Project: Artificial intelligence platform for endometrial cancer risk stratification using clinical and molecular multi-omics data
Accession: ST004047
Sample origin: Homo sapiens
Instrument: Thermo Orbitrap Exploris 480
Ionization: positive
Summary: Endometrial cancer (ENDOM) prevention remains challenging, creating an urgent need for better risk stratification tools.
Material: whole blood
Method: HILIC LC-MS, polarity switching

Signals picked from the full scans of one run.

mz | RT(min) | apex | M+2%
1032.872 | 7.03 | 1.6e6 | -
344.901 | 7.03 | 1.4e6 | -
597.954 | 7.03 | 1.3e6 | -
609.934 | 7.03 | 1.2e6 | -
270.885 | 7.03 | 1.0e6 | -
879.904 | 7.03 | 9.8e5 | -
838.902 | 7.03 | 9.5e5 | -
850.883 | 7.03 | 9.3e5 | -
891.887 | 7.03 | 7.7e5 | -
686.878 | 7.03 | 7.5e5 | -
922.892 | 7.03 | 7.3e5 | -
728.823 | 7.03 | 7.0e5 | -
598.897 | 7.04 | 5.0e6 | -
450.922 | 7.04 | 4.9e6 | -
204.913 | 7.04 | 4.7e6 | -
306.852 | 7.04 | 4.7e6 | -
434.891 | 7.04 | 4.5e6 | -
368.919 | 7.04 | 4.2e6 | -
820.948 | 7.04 | 4.1e6 | -
532.925 | 7.04 | 3.6e6 | -
868.869 | 7.04 | 2.6e6 | -
284.870 | 7.04 | 2.3e6 | -
474.883 | 7.04 | 2.1e6 | -
470.858 | 7.04 | 2.1e6 | -
638.889 | 7.04 | 1.8e6 | -
540.855 | 7.04 | 1.6e6 | -
720.892 | 7.04 | 1.3e6 | -
552.861 | 7.04 | 1.2e6 | -
580.848 | 7.04 | 1.1e6 | -
679.958 | 7.04 | 1.0e6 | -
768.880 | 7.04 | 9.7e5 | -
590.910 | 7.04 | 9.7e5 | -
426.904 | 7.04 | 9.5e5 | -
568.933 | 7.04 | 8.9e5 | -
458.852 | 7.04 | 8.6e5 | -
362.095 | 7.04 | 8.0e5 | -
802.896 | 7.04 | 7.9e5 | -
744.853 | 7.04 | 6.9e5 | -
180.895 | 7.05 | 3.6e6 | -
464.952 | 7.05 | 3.0e6 | -
